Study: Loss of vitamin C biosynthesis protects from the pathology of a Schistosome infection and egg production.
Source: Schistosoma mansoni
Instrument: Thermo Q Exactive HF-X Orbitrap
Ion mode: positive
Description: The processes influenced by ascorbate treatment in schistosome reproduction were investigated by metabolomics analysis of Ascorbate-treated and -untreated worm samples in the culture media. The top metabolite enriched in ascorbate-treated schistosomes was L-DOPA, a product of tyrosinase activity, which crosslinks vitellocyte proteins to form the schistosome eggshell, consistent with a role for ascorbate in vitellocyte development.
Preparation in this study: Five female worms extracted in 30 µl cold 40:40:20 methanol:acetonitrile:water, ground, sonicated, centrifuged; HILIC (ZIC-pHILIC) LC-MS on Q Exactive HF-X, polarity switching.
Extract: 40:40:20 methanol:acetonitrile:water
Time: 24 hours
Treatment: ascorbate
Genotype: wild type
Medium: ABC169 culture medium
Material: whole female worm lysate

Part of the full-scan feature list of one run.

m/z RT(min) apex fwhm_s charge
147.076 7.81 1.4e8 6 -
148.060 7.81 8.5e7 5 -
348.070 7.81 2.7e7 13 1
133.061 7.81 2.3e7 6 1
123.055 7.81 1.9e7 11 1
276.118 7.81 4.4e6 8 1
664.115 7.82 2.5e7 9 1
152.049 7.82 1.0e7 7 1
106.050 7.88 1.9e7 7 -
76.039 7.88 4.6e6 15 -
330.072 7.90 5.4e6 10 1
122.081 7.90 5.2e6 8 -
102.055 7.90 5.1e6 13 -
149.064 7.90 3.3e6 14 -
346.046 7.90 3.0e6 14 1
106.050 7.92 3.1e7 5 -
130.050 7.92 3.0e7 8 -
118.086 7.96 5.1e7 8 1
106.050 7.96 4.2e7 5 1
123.055 7.96 1.3e7 9 -
216.063 7.98 2.3e7 7 1
122.081 7.98 5.5e6 5 -
106.050 8.00 3.6e7 5 1
90.055 8.00 2.1e7 10 -
123.055 8.00 1.1e7 6 -
118.086 8.01 1.3e8 5 -
148.060 8.01 5.8e7 6 -
106.050 8.01 3.0e7 5 1
258.110 8.01 5.5e6 5 -
122.081 8.03 7.4e6 21 -
251.069 8.03 6.6e6 7 1
83.060 8.03 5.8e6 24 -
219.097 8.03 5.5e6 3 -
134.044 8.03 3.2e6 11 -
176.103 8.03 3.0e6 9 -
136.061 8.05 3.6e6 13 -
184.073 8.09 2.3e8 8 1
348.070 8.09 5.4e7 7 1
276.119 8.09 2.0e7 6 1
219.097 8.09 9.5e6 7 1
262.050 8.09 9.5e6 9 1
245.113 8.15 3.6e6 8 1
308.091 8.17 9.8e7 8 1
84.044 8.17 3.4e7 3 -
123.055 8.17 1.1e7 7 -
102.055 8.17 7.5e6 6 1
218.149 8.17 4.5e6 10 1
148.060 8.19 1.8e8 5 1
130.050 8.19 3.2e7 13 -
330.073 8.19 1.8e7 7 1
148.060 8.20 2.2e8 3 1
346.046 8.20 9.3e6 7 1
84.044 8.22 4.4e7 5 1
130.050 8.22 3.8e7 8 1
118.086 8.26 5.0e7 3 -
84.044 8.26 4.2e7 7 1
123.055 8.28 1.1e7 5 -
90.091 8.28 6.3e6 6 -
134.045 8.30 5.8e6 5 -
83.060 8.30 4.2e6 5 -
399.144 8.32 2.1e7 23 1
90.055 8.32 1.1e7 3 -
250.093 8.36 2.9e6 15 -
489.113 8.40 4.0e6 9 1
123.055 8.41 1.2e7 14 -
90.091 8.41 9.9e6 9 -
90.055 8.41 9.8e6 9 -
122.081 8.41 8.6e6 8 -
95.060 8.41 3.3e6 33 -
118.086 8.51 3.1e7 8 -
83.060 8.51 5.1e6 16 -
156.077 8.53 3.0e7 11 -
250.051 8.57 7.2e6 13 -
110.071 8.59 1.0e7 6 1
203.052 8.61 1.7e7 9 1
116.071 8.61 1.4e7 11 -
122.081 8.61 9.2e6 13 1
234.077 8.61 7.8e6 11 1
244.079 8.61 3.9e6 8 1
156.077 8.62 3.8e7 11 1
219.026 8.62 3.7e6 9 1
110.071 8.64 9.1e6 3 -
204.134 8.66 3.1e6 8 1
110.071 8.68 8.8e6 6 -
338.111 8.72 4.2e6 9 -
122.081 8.82 9.2e6 6 1
90.055 8.82 5.9e6 41 -
83.060 8.82 4.4e6 5 -
118.086 8.83 2.2e7 12 -
118.086 8.91 2.2e7 5 -
83.060 8.91 4.1e6 6 -
315.079 8.91 2.8e6 22 -
83.060 8.97 3.6e6 14 -
123.055 8.99 1.1e7 15 -
116.071 9.01 9.3e6 23 -
293.097 9.08 7.0e6 11 1
428.036 9.16 6.2e7 11 1
123.055 9.16 9.0e6 14 -
212.095 9.18 5.4e7 29 1
118.086 9.18 2.1e7 10 -
